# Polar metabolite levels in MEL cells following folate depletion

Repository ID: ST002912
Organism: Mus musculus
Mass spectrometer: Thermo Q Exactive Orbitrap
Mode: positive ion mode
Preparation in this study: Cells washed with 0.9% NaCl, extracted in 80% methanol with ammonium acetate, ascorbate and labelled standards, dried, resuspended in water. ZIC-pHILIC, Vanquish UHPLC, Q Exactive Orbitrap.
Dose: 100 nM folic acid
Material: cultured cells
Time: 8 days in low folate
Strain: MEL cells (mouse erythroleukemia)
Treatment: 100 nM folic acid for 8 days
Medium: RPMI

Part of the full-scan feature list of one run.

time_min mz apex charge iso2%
8.89 384.157 3.2e5 - -
8.89 364.702 2.7e5 - -
8.91 261.174 7.2e5 - -
8.93 277.083 5.7e5 - -
8.93 314.090 5.7e5 - -
8.93 266.095 5.2e5 - -
8.93 405.634 2.9e5 - -
8.95 396.157 4.7e5 - -
8.95 537.695 2.4e5 - -
8.97 258.033 4.4e5 - -
8.97 316.162 4.2e5 - -
8.97 338.083 2.9e5 - -
8.97 459.125 2.5e5 - -
9.01 135.095 5.0e5 - -
9.01 526.197 5.0e5 - -
9.01 389.179 2.4e5 - -
9.01 282.096 2.3e5 - -
9.01 441.063 1.6e5 - -
9.04 386.168 6.0e5 - -
9.04 343.153 4.0e5 - -
9.04 258.140 3.5e5 - -
9.04 457.139 2.0e5 - -
9.04 318.077 1.7e5 - -
9.04 448.163 1.6e5 - -
9.06 405.208 3.1e5 - -
9.06 302.071 2.8e5 - -
9.06 338.050 2.1e5 - -
9.06 258.153 2.0e5 - -
9.08 83.060 4.3e5 - -
9.08 194.084 3.6e5 - -
9.08 194.118 3.2e5 - -
9.08 279.158 2.4e5 - -
9.08 292.156 1.5e5 - -
9.08 431.383 1.3e5 - -
9.08 536.164 1.1e5 - -
9.10 333.086 1.1e5 - -
9.10 258.184 6.1e4 - -
9.12 182.165 2.1e5 - -
9.12 307.026 1.7e5 - -
9.12 436.342 1.4e5 - -
9.12 313.143 1.3e5 - -
9.12 350.121 1.3e5 - -
9.12 323.108 1.1e5 - -
9.12 300.644 9.3e4 - -
9.12 391.101 7.3e4 - -
9.12 335.094 6.5e4 - -
9.12 488.358 6.4e4 - -
9.14 398.109 7.3e4 - -
9.16 320.090 7.2e5 - -
9.16 376.128 5.9e5 - -
9.16 976.076 3.7e5 - -
9.16 190.107 3.6e5 - -
9.16 284.196 3.1e5 - -
9.16 89.107 3.1e5 - -
9.16 180.087 3.0e5 - -
9.16 214.032 2.9e5 - -
9.16 273.253 2.3e5 - -
9.16 129.138 2.1e5 - -
9.16 309.129 2.0e5 - -
9.16 232.042 1.9e5 - -
9.16 208.045 1.8e5 - -
9.16 234.076 1.5e5 - -
9.16 377.203 1.5e5 - -
9.16 339.263 1.1e5 - -
9.16 279.117 1.0e5 - -
9.16 438.378 9.4e4 - -
9.16 344.206 7.7e4 - -
9.16 349.100 7.6e4 - -
9.16 372.237 7.6e4 - -
9.16 301.074 7.0e4 - -
9.16 289.247 6.9e4 - -
9.16 432.237 6.2e4 - -
9.16 314.034 5.8e4 - -
9.16 414.064 5.8e4 - -
9.16 352.320 5.6e4 - -
9.17 370.052 4.2e5 1 -
9.17 330.139 1.9e5 - -
9.17 386.146 1.5e5 1 -
9.17 339.344 1.5e5 - -
9.19 170.058 7.4e5 - -
9.19 261.108 5.8e5 1 -
9.19 975.907 5.2e5 - -
9.19 203.052 5.0e5 - -
9.19 276.195 3.6e5 1 -
9.19 202.180 3.4e5 - -
9.19 172.133 2.9e5 - -
9.19 97.991 2.9e5 - -
9.19 158.154 2.5e5 - -
9.19 383.399 2.0e5 - -
9.19 226.180 2.0e5 - -
9.19 426.047 2.0e5 - -
9.19 141.139 1.5e5 - -
9.19 813.682 1.4e5 - -
9.19 470.260 1.4e5 - -
9.19 353.120 1.4e5 - -
9.19 275.135 1.0e5 - -
9.19 364.117 9.2e4 - -
9.19 342.072 8.9e4 - -
9.19 471.263 7.2e4 - -
9.19 471.230 7.1e4 - -
